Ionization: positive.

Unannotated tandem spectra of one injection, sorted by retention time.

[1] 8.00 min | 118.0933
103.055 100
113.967 76
106.943 71
71.934 53
109.849 41

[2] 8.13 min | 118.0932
105.039 100
87.005 84
111.983 84
115.053 81
78.932 76
91.054 70
106.947 70
88.931 65
86.014 46
113.960 43

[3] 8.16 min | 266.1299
92.048 100
137.073 84
175.083 81
147.091 71
121.049 55
136.089 40
163.978 39
137.061 38
202.102 38
249.085 35

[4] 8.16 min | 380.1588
238.096 100
255.073 78
120.043 51
167.075 35
195.091 31
223.087 27
183.095 26
92.050 22
121.053 21
168.078 18

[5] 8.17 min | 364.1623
255.077 100
167.072 33
223.086 27
364.161 16
121.051 15
196.073 12
238.097 11
168.081 10
193.087 9
120.045 9

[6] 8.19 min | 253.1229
175.075 100
224.092 84
208.083 81
223.081 71
91.053 70
92.052 69
93.054 69
94.059 69
94.065 66
239.080 66

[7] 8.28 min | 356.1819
91.053 100
227.121 34
338.148 21
182.097 19
211.094 17
210.091 15
183.098 13
84.044 11
91.076 11
204.083 10

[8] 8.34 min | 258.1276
176.983 100
172.076 96
159.967 59
140.051 41
212.108 39
118.940 39
174.985 39
144.086 36
202.999 34
115.051 29

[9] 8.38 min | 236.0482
125.002 100
175.017 60
153.953 59
130.065 40
174.090 39
176.984 39
167.089 36
193.029 36
162.122 34
115.050 30

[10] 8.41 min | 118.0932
105.036 100
105.047 73
83.927 62
104.121 27
102.052 22

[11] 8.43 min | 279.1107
149.022 100
176.986 57
219.052 44
183.033 33
201.043 31
172.006 26
136.952 26
171.037 25
202.995 23
171.040 18

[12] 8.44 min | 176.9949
137.038 100
119.047 32
129.155 31
141.061 29
154.939 26
167.022 25
153.937 23
169.034 23
158.990 22
102.968 21

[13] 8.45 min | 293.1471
220.113 100
219.103 38
99.083 17
205.101 17
218.099 17
220.130 13
247.168 13
221.115 13
214.988 12
221.130 12

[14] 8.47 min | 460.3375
443.285 100
223.111 27
346.330 18
184.104 18
370.854 18
364.154 18
184.077 17
348.093 17
423.970 17
139.054 16

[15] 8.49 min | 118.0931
105.036 100
104.022 62
95.014 53
91.059 35
102.955 16

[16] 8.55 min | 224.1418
93.070 100
165.056 92
91.053 52
121.064 36
94.072 25
119.050 20
121.073 18
79.054 16
103.052 14
91.062 11

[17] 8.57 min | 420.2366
274.145 100
160.077 81
228.138 69
158.089 28
389.983 28
273.163 25
384.187 25
274.118 24
163.076 23
357.188 21

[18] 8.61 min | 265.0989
219.077 100
120.045 62
94.068 44
120.084 40
122.063 39
137.075 39
184.072 26
138.054 25
191.070 25
214.939 24

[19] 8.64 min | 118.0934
108.043 100
83.083 83
105.036 83
112.045 71
90.045 44

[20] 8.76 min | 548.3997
531.339 100
532.340 22
89.059 21
533.346 19
99.083 17
290.208 12
446.667 12
292.217 11
458.043 11
334.840 10

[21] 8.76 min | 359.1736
89.038 100
135.057 89
184.079 25
81.035 23
232.110 23
343.657 23
222.019 22
116.030 22
222.153 22
331.103 22

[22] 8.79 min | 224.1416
165.056 100
91.054 76
93.069 76
121.064 53
119.052 22
135.042 16
163.040 13
79.054 11
79.063 10
107.049 10

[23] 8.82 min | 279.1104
149.024 100
201.043 28
219.054 21
158.974 19
167.033 18
136.954 17
176.987 17
178.998 16
197.010 16
153.952 13

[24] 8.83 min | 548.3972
531.334 100
217.124 27
293.081 26
482.655 22
513.242 21
323.999 20
293.200 19
285.155 19
187.098 18
357.200 17

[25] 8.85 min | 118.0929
114.042 100
105.040 82
113.963 82
83.927 64
102.056 49

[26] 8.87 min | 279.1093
149.023 100
153.955 37
176.989 25
149.037 20
219.060 20
204.002 18
218.036 18
177.004 17
115.054 15
134.972 15

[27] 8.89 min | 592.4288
575.361 100
575.387 46
133.088 28
576.372 19
177.110 15
504.154 13
184.070 12
363.224 11
576.432 11
505.310 9

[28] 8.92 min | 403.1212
385.080 100
313.095 29
386.087 28
179.048 16
296.073 16
226.910 12
184.069 12
92.050 12
295.078 12
299.050 11

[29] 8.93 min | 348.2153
202.123 100
146.063 40
203.127 35
91.056 31
219.151 31
144.078 29
132.083 28
174.131 28
118.060 24
187.102 23

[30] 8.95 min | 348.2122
202.122 100
203.132 73
118.065 59
219.150 38
146.059 36
174.129 34
106.065 32
132.046 20
184.116 20
117.056 17

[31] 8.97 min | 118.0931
105.038 100
101.944 42
91.056 29
91.108 26
91.003 21

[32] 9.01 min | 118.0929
105.036 100
105.046 98
103.063 58
113.959 56
105.896 42
114.981 40
105.099 33
116.108 31
109.011 23
98.864 21

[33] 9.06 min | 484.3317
156.073 100
110.071 91
110.062 88
418.221 81
482.297 77
356.951 63
412.736 63
124.999 61
153.066 61
193.143 61

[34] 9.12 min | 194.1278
135.044 100
107.048 74
79.053 25
105.071 20
135.061 20
105.088 20
138.067 20
192.140 20
133.067 16
136.045 16

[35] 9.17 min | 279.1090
149.021 100
176.986 58
219.058 51
203.004 34
173.049 24
178.997 23
184.097 20
184.109 20
153.956 19
136.950 16

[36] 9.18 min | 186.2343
130.157 100
186.238 51
134.962 48
84.955 39
148.962 35
173.969 28
118.966 23
118.066 22
165.030 21
106.089 19

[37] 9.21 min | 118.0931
118.096 100
91.053 61
107.951 44

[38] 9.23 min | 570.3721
184.074 100
184.092 18
185.076 13
552.333 11
86.096 5
125.006 4
124.997 4
351.249 4

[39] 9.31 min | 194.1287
135.044 100
107.049 64
192.139 32
105.067 29
133.061 22
136.051 21
134.065 9
137.072 9
78.048 9
164.980 9

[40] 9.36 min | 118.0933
105.039 100
116.067 68
99.990 66
103.143 27
72.937 25
113.967 25
103.975 23

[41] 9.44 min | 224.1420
165.056 100
91.054 61
93.070 49
121.063 35
94.072 18
166.057 13
103.051 13
116.975 10
163.046 8
120.023 7

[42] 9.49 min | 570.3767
184.075 100
86.096 22
552.321 19
412.208 18
104.120 10
104.104 9
199.033 8
489.194 7
229.144 7
258.109 7

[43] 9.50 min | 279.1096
176.983 100
149.024 70
219.057 33
153.957 29
136.954 23
148.990 23
178.997 19
173.051 15
201.047 15
227.019 13

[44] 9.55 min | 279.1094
176.984 100
149.026 99
219.055 46
194.996 29
279.110 28
177.977 27
179.000 22
202.104 22
148.990 21
201.043 21

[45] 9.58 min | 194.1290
135.045 100
107.049 38
133.063 29
89.041 15
107.084 11
181.052 11
106.079 11
126.936 11
138.068 10
146.978 10

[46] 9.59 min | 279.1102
149.024 100
219.056 37
178.999 30
177.981 27
201.043 26
176.988 26
177.985 26
154.961 25
220.063 22
149.035 20

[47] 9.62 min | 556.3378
512.315 100
513.320 45
514.316 39
193.121 31
158.064 22
184.075 21
171.104 21
211.133 20
479.274 19
357.133 18

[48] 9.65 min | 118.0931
105.039 100
113.963 58
114.951 38

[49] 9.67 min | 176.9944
137.043 100
112.941 31
172.989 28
114.958 18
120.023 18
131.054 17
99.014 16
157.017 13
76.936 12
97.055 11

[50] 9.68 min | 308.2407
136.075 100
184.955 65
122.057 60
123.064 60
291.203 51
109.078 39
168.100 39
91.050 37
122.066 37
217.002 37

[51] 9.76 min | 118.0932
115.004 100
87.005 85
114.042 78
102.055 70
90.957 65
111.985 60
115.040 50
82.079 45

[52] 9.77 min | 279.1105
149.023 100
219.059 85
176.986 42
176.994 39
176.983 36
153.951 24
136.954 22
179.014 20
196.003 20
235.116 17

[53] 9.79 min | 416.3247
86.062 100
398.289 99
414.282 87
381.271 50
104.077 44
266.928 43
241.107 43
380.290 39
105.077 38
178.129 29

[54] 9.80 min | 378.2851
292.219 100
274.207 94
298.889 85
184.072 81
351.936 69
122.071 67
217.986 67
95.083 59
111.050 59
124.994 59

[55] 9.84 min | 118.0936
105.052 100
102.056 97
108.958 62
90.949 58

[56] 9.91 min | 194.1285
135.045 100
107.048 68
105.071 30
133.061 21
136.047 21
192.140 18
89.041 17
95.049 13
135.012 12
183.898 12

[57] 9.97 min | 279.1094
149.024 100
219.059 65
176.981 57
135.946 26
201.047 26
153.955 22
176.996 21
178.997 21
118.942 21
202.996 20

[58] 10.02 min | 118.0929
95.969 100
89.043 92

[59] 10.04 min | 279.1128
149.023 100
176.984 95
153.956 41
136.952 25
179.003 25
148.990 24
201.045 23
158.969 20
183.041 19
194.995 16

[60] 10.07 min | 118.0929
105.038 100
102.053 68
86.103 65
115.005 65

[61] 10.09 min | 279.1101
176.984 100
149.024 94
219.057 93
201.049 90
135.946 60
149.036 54
194.994 46
236.027 46
118.942 39
202.996 39

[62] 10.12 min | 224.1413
165.055 100
93.070 42
121.064 41
91.056 29
224.141 23
103.058 18
166.058 12
119.048 11
160.061 7
198.021 7

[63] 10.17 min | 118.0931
105.038 100
99.946 88
98.102 48
103.016 48
113.967 38
83.931 34
97.978 16

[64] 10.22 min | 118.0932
118.097 100
105.041 82
114.043 35
106.946 26
113.970 26
76.936 22
110.059 22

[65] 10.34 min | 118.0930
95.013 100
90.951 97
90.048 88
75.947 82
74.931 62
102.052 53

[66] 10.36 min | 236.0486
176.985 100
106.993 41
162.978 36
164.978 29
159.970 28
191.068 25
151.958 24
92.055 22
104.989 22
106.965 20

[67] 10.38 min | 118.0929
108.037 100
114.043 85
105.046 72
107.954 70
108.966 70
114.966 60
113.963 55
90.907 52
90.048 28
77.917 20

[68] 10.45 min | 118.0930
105.055 100
105.038 79
114.043 79
105.046 74
115.054 64
103.061 55
105.124 50
104.974 48
104.919 43
108.923 21

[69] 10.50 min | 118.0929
118.096 100
113.962 65
105.032 34
83.932 25
111.991 25
102.948 15
98.083 12

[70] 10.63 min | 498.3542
199.134 100
463.291 20
109.104 12
375.233 11
331.197 10
464.289 9
496.302 9
184.074 9
488.772 8
241.266 8

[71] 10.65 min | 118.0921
113.970 100
105.038 74
87.012 58
107.000 37
90.905 30
72.933 26
91.054 21

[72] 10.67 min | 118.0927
105.038 100
115.963 79
107.043 74
102.946 50
105.934 39
74.012 26
110.921 16

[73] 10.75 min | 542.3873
199.134 100
507.314 30
200.141 11
331.214 11
109.104 11
199.154 9
199.164 8
331.202 8
243.176 7
221.142 7

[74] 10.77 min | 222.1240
165.053 100
91.054 98
103.055 36
93.069 34
163.041 32
121.062 23
178.977 20
107.049 16
121.080 16
155.993 15

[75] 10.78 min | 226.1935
93.070 100
165.058 97
224.130 77
121.062 39
91.053 38
166.061 35
133.099 26
92.057 26
165.076 22
136.054 21

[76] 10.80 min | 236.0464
176.986 100
135.945 33
152.996 29
193.022 27
153.953 22
148.989 21
166.996 21
215.022 21
171.914 21
177.978 19

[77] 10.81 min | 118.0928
91.054 100
99.961 97
97.005 83
105.036 48
115.964 38
72.923 21

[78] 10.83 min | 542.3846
199.132 100
507.314 16
507.331 11
177.110 9
331.219 9
200.141 7
199.158 6
86.098 6
375.230 5
287.189 5

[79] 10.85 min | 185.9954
116.971 100
91.067 34
148.982 27
116.057 26
117.957 25
133.976 25
135.047 25
137.043 24
114.969 23
141.092 23

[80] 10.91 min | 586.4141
199.133 100
199.149 20
332.215 14
376.932 14
184.099 14
419.986 10
513.138 9
532.673 9
354.021 8
375.245 8

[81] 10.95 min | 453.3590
277.211 100
184.070 95
342.868 85
199.133 69
309.918 64
284.901 62
135.116 60
317.826 60
318.023 60
346.048 60

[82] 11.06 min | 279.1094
176.984 100
149.023 67
219.056 65
201.046 28
205.020 27
196.008 21
177.977 20
202.999 18
179.001 16
194.997 15

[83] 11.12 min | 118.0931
105.035 100
113.963 66
102.063 51
114.043 38
90.946 36
115.966 36
99.949 34
114.967 32
115.875 14

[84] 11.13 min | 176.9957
125.001 100
137.040 70
91.051 29
106.989 27
94.898 26
148.980 26
152.956 23
153.933 22
144.982 18
89.964 17

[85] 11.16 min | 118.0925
105.040 100
96.036 62
113.960 52
91.054 46
112.967 34
115.943 33
90.949 28
112.045 28
91.021 23

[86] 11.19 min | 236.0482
125.003 100
179.973 51
177.061 46
172.915 45
179.071 34
195.018 31
138.037 28
185.052 28
91.038 28
193.056 27

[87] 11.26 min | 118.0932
118.096 100
114.042 25
105.039 21
114.053 19
96.038 18
92.948 15
96.969 15
77.928 14

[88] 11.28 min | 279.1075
149.024 100
219.056 59
176.982 38
203.000 32
158.975 24
201.047 18
194.994 18
178.999 17
162.968 16
135.946 15

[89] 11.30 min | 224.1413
165.055 100
121.063 38
91.053 34
93.068 31
79.054 20
91.063 18
93.078 17
222.105 9
92.057 9
163.036 8

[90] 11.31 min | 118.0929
111.982 100
100.944 74
106.855 50

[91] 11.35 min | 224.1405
165.055 100
93.069 39
91.056 32
121.064 28
149.023 17
166.056 11
121.080 11
95.048 10
84.965 10
77.041 8

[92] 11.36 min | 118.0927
87.005 100
96.009 100
86.009 97
84.975 91
105.039 91
111.944 21

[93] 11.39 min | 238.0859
125.001 100
229.064 97
176.986 95
166.983 72
79.021 60
120.035 60
208.022 55
176.997 53
202.056 53
218.015 52

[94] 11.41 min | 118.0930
111.982 100
98.987 91
113.960 85
99.949 82
102.055 70
108.965 48
79.924 21

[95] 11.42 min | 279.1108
176.983 100
149.022 69
219.057 58
136.953 44
148.990 42
177.980 37
201.049 32
203.000 30
178.999 21
108.958 20

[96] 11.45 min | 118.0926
105.038 100
104.014 75
92.049 32
86.096 26
111.983 25
116.075 19
106.945 17
73.901 12

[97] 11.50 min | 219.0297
132.994 100
176.986 95
135.969 67
159.971 55
118.953 47
136.952 45
148.991 45
133.009 44
134.970 42
137.045 42

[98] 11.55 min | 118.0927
114.066 100
90.948 94
86.095 85
113.962 82
100.073 76
105.953 70
116.071 48
102.106 33

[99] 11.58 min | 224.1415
165.055 100
93.072 75
121.066 68
91.055 64
77.039 20
119.052 17
165.083 16
92.056 14
79.056 13
166.058 11

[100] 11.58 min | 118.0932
90.950 100
101.135 98
99.016 76
113.878 62
111.970 57
92.946 55
113.970 50
96.008 48
92.974 33
100.041 21
